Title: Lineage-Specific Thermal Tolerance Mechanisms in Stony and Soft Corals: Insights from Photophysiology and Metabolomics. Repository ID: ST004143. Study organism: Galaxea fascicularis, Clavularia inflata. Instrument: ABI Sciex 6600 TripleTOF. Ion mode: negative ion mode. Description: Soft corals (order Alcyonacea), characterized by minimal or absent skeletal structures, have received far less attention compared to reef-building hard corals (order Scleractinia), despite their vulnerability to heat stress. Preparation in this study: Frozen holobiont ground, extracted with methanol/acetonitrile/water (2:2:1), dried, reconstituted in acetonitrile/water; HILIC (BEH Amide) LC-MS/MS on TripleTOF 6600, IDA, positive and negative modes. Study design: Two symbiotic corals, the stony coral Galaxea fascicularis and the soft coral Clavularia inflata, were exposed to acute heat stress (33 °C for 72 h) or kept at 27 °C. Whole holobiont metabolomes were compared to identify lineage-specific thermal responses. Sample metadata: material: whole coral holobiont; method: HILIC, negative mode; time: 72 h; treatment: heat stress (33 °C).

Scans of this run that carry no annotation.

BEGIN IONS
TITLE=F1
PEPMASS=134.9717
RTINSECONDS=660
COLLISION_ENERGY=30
61.989 999
65.014 41
66.001 63
75.961 84
76.969 581
79.955 66
92.025 79
93.031 44
98.953 91
99.925 796
107.050 62
116.948 50
117.918 50
END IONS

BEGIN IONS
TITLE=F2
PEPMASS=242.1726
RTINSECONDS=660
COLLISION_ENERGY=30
41.999 422
59.014 425
61.989 999
112.981 138
181.159 307
226.024 391
END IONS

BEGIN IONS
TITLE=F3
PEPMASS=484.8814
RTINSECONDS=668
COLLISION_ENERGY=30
61.989 34
162.937 36
277.156 59
318.878 38
352.863 77
360.845 37
381.833 42
400.856 39
400.875 53
404.893 57
422.855 73
448.844 141
448.880 105
466.806 46
466.847 142
466.873 999
END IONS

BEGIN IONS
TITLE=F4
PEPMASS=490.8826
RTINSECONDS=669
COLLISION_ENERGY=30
59.013 328
60.994 999
61.988 185
146.963 335
221.084 145
235.103 249
265.145 53
320.853 138
343.914 241
387.904 392
387.932 496
405.929 262
472.913 486
END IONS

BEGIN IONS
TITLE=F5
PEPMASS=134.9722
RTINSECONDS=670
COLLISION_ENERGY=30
59.967 31
61.989 999
65.014 47
66.010 34
75.963 42
76.969 554
92.027 45
93.035 33
98.953 85
99.925 592
107.047 46
116.950 55
END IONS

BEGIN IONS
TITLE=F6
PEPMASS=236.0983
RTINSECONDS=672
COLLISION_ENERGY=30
45.994 48
61.989 999
79.958 158
119.018 42
120.059 54
136.057 45
151.076 40
208.139 64
221.141 52
END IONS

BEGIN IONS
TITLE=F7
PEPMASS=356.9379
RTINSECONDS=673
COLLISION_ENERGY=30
59.013 96
61.989 999
188.938 139
257.917 274
294.893 39
294.912 31
END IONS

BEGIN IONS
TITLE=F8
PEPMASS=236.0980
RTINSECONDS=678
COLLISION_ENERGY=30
45.994 31
59.017 53
61.989 999
79.958 185
116.928 75
120.061 38
126.126 39
149.049 56
151.077 57
177.098 61
199.905 114
217.908 85
218.160 51
221.116 34
221.148 34
236.100 35
END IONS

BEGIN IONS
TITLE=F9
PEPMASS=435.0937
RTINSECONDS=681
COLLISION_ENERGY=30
59.014 56
61.990 138
146.965 353
159.050 57
265.147 999
274.879 75
302.924 59
310.881 60
318.880 184
350.127 212
362.893 167
END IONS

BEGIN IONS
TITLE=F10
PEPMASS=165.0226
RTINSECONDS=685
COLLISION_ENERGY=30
59.014 39
59.964 32
61.989 90
66.000 70
74.991 397
77.039 149
91.021 70
92.027 33
94.026 46
111.936 43
121.029 170
122.060 60
132.978 76
137.035 32
147.901 66
149.010 999
END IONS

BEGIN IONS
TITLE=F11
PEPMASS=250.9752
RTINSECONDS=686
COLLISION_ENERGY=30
41.999 171
56.996 205
57.003 40
61.988 812
76.970 93
80.919 95
82.976 283
87.047 49
96.960 143
122.965 623
162.960 67
180.979 71
188.937 999
196.908 371
END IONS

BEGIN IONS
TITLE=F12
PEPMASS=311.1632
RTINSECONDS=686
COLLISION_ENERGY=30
41.998 9
59.014 34
61.990 34
80.970 29
82.971 17
127.077 21
183.007 66
183.022 36
188.937 39
204.911 13
216.041 34
274.876 11
274.886 79
292.891 56
311.167 999
END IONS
